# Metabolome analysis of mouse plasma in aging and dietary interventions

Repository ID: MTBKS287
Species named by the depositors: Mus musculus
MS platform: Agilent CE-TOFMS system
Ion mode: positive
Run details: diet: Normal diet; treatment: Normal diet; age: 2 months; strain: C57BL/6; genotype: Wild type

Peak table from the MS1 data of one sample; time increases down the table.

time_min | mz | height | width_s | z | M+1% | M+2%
12.63 | 147.041 | 7.9e3 | 474 | - | - | -
12.63 | 67.209 | 3.1e3 | 5 | - | - | -
12.63 | 67.333 | 2.4e3 | 3 | - | - | -
12.63 | 385.298 | 2.2e3 | 11 | 1 | 29 | -
12.65 | 55.037 | 1.0e4 | 11 | - | - | -
12.65 | 107.072 | 4.0e3 | 63 | - | - | -
12.65 | 67.356 | 2.4e3 | 5 | - | - | -
12.67 | 66.024 | 8.5e3 | 6 | - | - | -
12.69 | 487.365 | 3.0e3 | 5 | - | - | -
12.69 | 297.238 | 2.6e3 | 9 | - | - | -
12.70 | 139.051 | 2.3e3 | 12 | - | - | -
12.72 | 65.813 | 1.2e4 | 7 | - | - | -
12.72 | 165.014 | 2.8e3 | 5 | - | - | -
12.72 | 164.984 | 2.6e3 | 5 | - | - | -
12.73 | 65.939 | 9.5e3 | 6 | - | - | -
12.73 | 210.136 | 6.6e3 | 4 | - | - | -
12.73 | 77.047 | 4.3e3 | 4 | - | - | -
12.74 | 93.050 | 4.2e3 | 7 | - | - | -
12.77 | 66.969 | 3.2e3 | 5 | - | - | -
12.78 | 66.446 | 5.6e3 | 7 | - | - | -
12.78 | 66.841 | 3.5e3 | 5 | - | - | -
12.79 | 116.986 | 4.4e3 | 13 | - | - | -
12.79 | 68.022 | 3.6e3 | 7 | - | - | -
12.80 | 97.216 | 2.4e3 | 8 | - | - | -
12.80 | 51.106 | 2.2e3 | 10 | - | - | -
12.81 | 66.484 | 5.3e3 | 8 | - | - | -
12.81 | 84.962 | 2.4e3 | 9 | - | - | -
12.82 | 297.245 | 2.4e3 | 21 | - | - | -
12.83 | 116.996 | 4.5e3 | 13 | - | - | -
12.83 | 487.366 | 2.8e3 | 4 | - | - | -
12.84 | 93.053 | 4.4e3 | 5 | - | - | -
12.87 | 66.249 | 7.5e3 | 5 | - | - | -
12.88 | 66.644 | 4.3e3 | 4 | - | - | -
12.88 | 66.983 | 3.1e3 | 6 | - | - | -
12.90 | 83.149 | 2.5e3 | 16 | - | - | -
12.90 | 385.290 | 2.4e3 | 15 | - | - | -
12.95 | 66.512 | 5.0e3 | 5 | - | - | -
12.98 | 87.084 | 2.4e3 | 8 | - | - | -
12.98 | 197.224 | 2.3e3 | 3 | - | - | -
12.99 | 67.370 | 2.5e3 | 5 | - | - | -
13.00 | 125.039 | 3.1e3 | 103 | - | - | -
13.00 | 84.962 | 2.8e3 | 41 | - | - | -
13.02 | 116.996 | 5.0e3 | 11 | - | - | -
13.02 | 164.984 | 2.4e3 | 8 | - | - | -
13.03 | 65.949 | 9.2e3 | 5 | - | - | -
13.05 | 165.014 | 2.4e3 | 8 | - | - | -
13.08 | 87.080 | 2.6e3 | 46 | - | - | -
13.09 | 162.995 | 3.7e3 | 23 | - | - | -
13.09 | 125.043 | 2.4e3 | 5 | - | - | -
13.10 | 66.709 | 4.0e3 | 7 | - | - | -
13.11 | 93.050 | 4.4e3 | 23 | - | - | -
13.13 | 487.358 | 2.8e3 | 17 | - | - | -
13.13 | 64.016 | 2.8e3 | 12 | - | - | -
13.13 | 251.073 | 2.8e3 | 71 | - | - | -
13.15 | 66.625 | 4.2e3 | 3 | - | - | -
13.17 | 66.028 | 8.3e3 | 7 | - | - | -
13.17 | 97.171 | 4.4e3 | 40 | - | - | -
13.17 | 138.583 | 3.2e3 | 5 | - | - | -
13.17 | 64.020 | 2.6e3 | 10 | - | - | -
13.18 | 68.020 | 4.1e3 | 13 | - | - | -
13.18 | 67.375 | 2.5e3 | 6 | - | - | -
13.19 | 165.014 | 2.6e3 | 15 | - | - | -
13.20 | 183.211 | 2.3e3 | 61 | - | - | -
13.21 | 66.775 | 3.7e3 | 4 | - | - | -
13.21 | 64.942 | 2.5e3 | 12 | - | - | -
13.21 | 164.984 | 2.2e3 | 15 | - | - | -
13.22 | 64.961 | 2.3e3 | 10 | - | - | -
13.23 | 385.290 | 2.5e3 | 25 | - | - | -
13.24 | 97.202 | 2.3e3 | 7 | - | - | -
13.25 | 129.033 | 1.1e4 | 9 | - | - | -
13.25 | 66.230 | 7.8e3 | 7 | - | - | -
13.25 | 413.323 | 3.9e3 | 189 | - | - | -
13.25 | 67.655 | 2.3e3 | 6 | - | - | -
13.27 | 425.213 | 5.9e3 | 5 | 1 | 29 | -
13.27 | 93.053 | 4.5e3 | 8 | - | - | -
13.28 | 129.029 | 1.1e4 | 27 | - | - | -
13.28 | 66.681 | 4.2e3 | 6 | - | - | -
13.28 | 107.069 | 3.5e3 | 13 | - | - | -
13.28 | 487.358 | 2.9e3 | 13 | - | - | -
13.28 | 51.106 | 2.3e3 | 12 | - | - | -
13.30 | 66.747 | 3.9e3 | 6 | - | - | -
13.31 | 267.228 | 2.3e3 | 8 | - | - | -
13.32 | 65.854 | 1.2e4 | 6 | - | - | -
13.32 | 151.094 | 4.8e3 | 258 | - | - | -
13.33 | 107.072 | 3.8e3 | 50 | - | - | -
13.38 | 68.022 | 3.9e3 | 5 | - | - | -
13.39 | 152.586 | 3.0e3 | 4 | - | - | -
13.40 | 67.323 | 2.6e3 | 6 | - | - | -
13.40 | 67.351 | 2.4e3 | 7 | - | - | -
13.42 | 182.038 | 2.8e3 | 17 | - | - | -
13.43 | 355.287 | 5.3e3 | 6 | - | - | -
13.43 | 68.019 | 4.2e3 | 6 | - | - | -
13.43 | 64.016 | 2.7e3 | 9 | - | - | -
13.43 | 297.238 | 2.6e3 | 5 | - | - | -
13.44 | 66.277 | 7.2e3 | 5 | - | - | -
13.44 | 66.719 | 3.9e3 | 4 | - | - | -
13.44 | 309.178 | 2.4e3 | 7 | - | - | -
13.45 | 144.140 | 6.3e3 | 4 | - | - | -
13.45 | 93.050 | 4.8e3 | 60 | - | - | -
13.47 | 125.039 | 2.9e3 | 151 | - | - | -
